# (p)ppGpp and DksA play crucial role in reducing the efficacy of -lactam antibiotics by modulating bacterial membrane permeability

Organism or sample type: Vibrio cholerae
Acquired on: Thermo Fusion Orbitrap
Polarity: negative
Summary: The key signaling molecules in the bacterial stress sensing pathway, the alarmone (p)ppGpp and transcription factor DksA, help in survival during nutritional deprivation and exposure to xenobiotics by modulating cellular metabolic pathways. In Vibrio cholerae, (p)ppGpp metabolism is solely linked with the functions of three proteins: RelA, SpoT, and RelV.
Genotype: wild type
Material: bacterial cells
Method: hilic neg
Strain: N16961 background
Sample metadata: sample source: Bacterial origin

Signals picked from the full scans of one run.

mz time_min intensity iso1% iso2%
163.0247 5.99 6.5e3 - -
560.0278 5.99 6.2e3 - -
191.0673 6.02 4.7e4 - -
358.1440 6.02 4.3e4 - -
168.0278 6.02 3.3e4 - -
791.0842 6.02 2.3e4 - -
242.0671 6.02 2.2e4 - -
183.9707 6.02 2.2e4 - -
145.5772 6.02 1.8e4 - -
211.0013 6.02 1.8e4 - -
181.9859 6.02 1.7e4 - -
765.0558 6.02 1.6e4 - -
353.0596 6.02 1.5e4 - -
244.0140 6.02 1.4e4 - -
134.8646 6.02 1.4e4 - -
557.0809 6.02 1.3e4 - -
373.1003 6.02 1.2e4 - -
261.9869 6.02 1.1e4 - -
175.0247 6.02 9.2e3 - -
580.0469 6.02 8.4e3 - -
351.9976 6.02 7.6e3 - -
201.9814 6.02 7.3e3 - -
246.0211 6.02 6.9e3 - -
136.8630 6.02 6.8e3 - -
243.0624 6.02 4.9e3 - -
501.1593 6.02 4.7e3 - -
644.0307 6.05 4.4e4 - -
302.5337 6.05 4.4e4 - -
145.0142 6.05 4.0e4 - -
321.0495 6.05 3.8e4 - -
246.0621 6.05 2.5e4 - -
132.8677 6.05 2.3e4 - -
646.2580 6.05 2.0e4 - -
516.0540 6.05 1.9e4 - -
360.1413 6.05 1.6e4 - -
354.0001 6.05 1.6e4 - -
688.4927 6.05 1.1e4 67 -
133.0283 6.05 1.0e4 - -
186.0174 6.05 1.0e4 - -
380.0949 6.05 8.0e3 - -
288.1203 6.05 7.9e3 - -
171.0298 6.05 6.6e3 - -
146.1493 6.05 6.5e3 - -
187.0248 6.05 5.9e3 - -
356.0156 6.08 4.7e4 - -
662.4770 6.08 4.0e4 47 -
213.0170 6.08 3.6e4 - -
319.9252 6.08 3.0e4 - -
493.1093 6.08 2.8e4 - -
290.0883 6.08 2.8e4 - -
574.0598 6.08 2.6e4 - -
146.0238 6.08 2.3e4 - -
466.9782 6.08 2.1e4 - -
316.0441 6.08 1.9e4 - -
146.0622 6.08 1.9e4 - -
504.9343 6.08 1.8e4 - -
508.0379 6.08 1.8e4 - -
455.0976 6.08 1.7e4 - -
541.0250 6.08 1.5e4 - -
716.0740 6.08 1.4e4 - -
265.9954 6.08 1.3e4 - -
303.9512 6.08 1.0e4 - -
569.0208 6.08 9.7e3 - -
488.9605 6.08 9.2e3 - -
306.0766 6.08 9.2e3 - -
393.9713 6.08 8.9e3 - -
340.0416 6.08 7.9e3 - -
306.9300 6.08 7.7e3 - -
210.9919 6.08 7.4e3 - -
255.1101 6.08 6.8e3 - -
332.0476 6.08 6.4e3 - -
129.0323 6.08 6.1e3 - -
470.0816 6.08 5.6e3 - -
158.9389 6.08 4.7e3 - -
531.0651 6.11 4.4e4 22 -
146.0672 6.11 3.4e4 - -
245.9713 6.11 1.9e4 - -
603.0038 6.11 1.8e4 - -
344.0403 6.11 1.7e4 - -
215.1037 6.11 1.6e4 - -
156.0665 6.11 1.3e4 - -
123.9020 6.11 1.2e4 - -
185.9998 6.11 9.6e3 - -
414.0213 6.11 9.0e3 - -
376.0654 6.11 7.3e3 - -
127.0147 6.11 5.8e3 - -
125.8999 6.11 4.6e3 - -
620.0541 6.14 3.4e4 - -
687.1074 6.14 2.6e4 - -
88.9878 6.14 2.4e4 - -
274.1047 6.14 2.2e4 - -
260.0889 6.14 2.2e4 - -
246.0175 6.14 2.0e4 - -
459.6837 6.14 1.6e4 - -
142.0508 6.14 1.3e4 - -
241.0944 6.14 1.3e4 - -
481.9793 6.14 1.3e4 - -
453.2105 6.14 1.0e4 - -
134.8660 6.14 9.5e3 - -
175.0724 6.14 7.7e3 - -
271.0340 6.14 7.6e3 - -
614.6418 6.17 4.6e4 - -
271.0938 6.17 3.3e4 - -
327.0602 6.17 2.4e4 - -
475.1308 6.17 2.0e4 - -
305.0281 6.17 2.0e4 - -
444.0234 6.17 1.9e4 - -
387.1147 6.17 1.6e4 - -
588.0753 6.17 1.5e4 - -
513.1230 6.17 1.4e4 - -
216.0280 6.17 1.4e4 - -
633.6197 6.17 1.2e4 - -
268.9740 6.17 1.2e4 - -
303.0125 6.17 1.2e4 - -
511.1074 6.17 1.1e4 - -
215.0674 6.17 5.5e3 - -
183.1026 6.17 5.3e3 - -
318.5119 6.20 4.2e4 - -
419.9886 6.20 3.3e4 - -
518.0697 6.20 3.0e4 - -
136.8916 6.20 3.0e4 - -
230.5299 6.20 2.5e4 - -
205.0354 6.20 2.4e4 - -
347.0531 6.20 2.4e4 - -
341.0046 6.20 2.2e4 - -
343.0202 6.20 2.1e4 - -
360.9848 6.20 2.1e4 - -
329.0306 6.20 1.9e4 - -
442.0527 6.20 1.7e4 - -
334.1258 6.20 1.6e4 - -
495.0425 6.20 1.5e4 - -
421.9858 6.20 1.3e4 - -
619.8274 6.20 1.2e4 - -
588.6558 6.20 1.1e4 - -
135.8947 6.20 1.0e4 - -
693.1192 6.20 1.0e4 - -
389.1315 6.20 9.6e3 - -
313.0447 6.20 8.6e3 - -
603.6610 6.20 8.6e3 - -
226.9963 6.20 6.6e3 - -
253.0097 6.20 5.4e3 - -
151.0611 6.20 5.3e3 - -
394.9466 6.20 4.7e3 - -
243.0988 6.23 3.9e4 - -
268.9835 6.23 3.6e4 - -
257.0070 6.23 3.4e4 - -
244.9391 6.23 2.6e4 - -
375.1160 6.23 1.6e4 - -
273.1207 6.23 1.5e4 - -
462.0670 6.23 1.5e4 - -
468.9921 6.23 1.5e4 - -
401.0159 6.23 1.4e4 - -
638.0312 6.23 1.4e4 - -
428.0590 6.23 1.3e4 - -
296.0382 6.23 1.3e4 - -
644.0422 6.23 1.0e4 - -
304.1152 6.23 8.4e3 - -
542.0101 6.23 8.4e3 - -
266.9679 6.23 8.3e3 - -
583.0586 6.23 8.3e3 - -
520.0573 6.23 8.2e3 - -
380.8719 6.23 7.9e3 - -
517.9652 6.23 7.3e3 - -
171.0774 6.23 6.9e3 - -
326.1107 6.23 6.8e3 - -
398.0262 6.23 6.5e3 - -
136.9644 6.23 5.5e3 - -
458.9617 6.23 5.5e3 - -
231.0987 6.26 3.8e4 - -
283.0704 6.26 2.2e4 - -
213.0882 6.26 2.1e4 - -
320.1102 6.26 1.7e4 - -
306.0498 6.26 1.6e4 - -
203.0674 6.26 1.3e4 - -
347.0400 6.26 1.2e4 - -
145.0982 6.26 1.0e4 - -
222.9681 6.26 7.2e3 - -
463.9781 6.26 6.1e3 - -
290.0997 6.26 5.5e3 - -
215.9369 6.26 4.9e3 - -
555.9209 6.26 4.9e3 - -
557.0083 6.28 2.2e4 - -
334.9525 6.28 2.1e4 - -
241.0120 6.28 1.8e4 - -
341.0256 6.28 1.6e4 - -
326.9890 6.28 1.3e4 - -
127.0512 6.28 1.3e4 - -
361.0669 6.28 1.2e4 - -
306.9393 6.28 1.2e4 - -
430.9322 6.28 1.2e4 - -
342.9840 6.28 1.1e4 - -
395.9772 6.28 8.6e3 - -
199.0013 6.28 7.6e3 - -
316.9813 6.28 7.5e3 - -
364.9450 6.28 6.2e3 - -
360.0008 6.28 6.1e3 - -
213.1860 6.28 5.5e3 - -
110.0358 6.28 5.5e3 - -
519.0525 6.31 3.9e4 - -
402.9952 6.31 3.1e4 - -
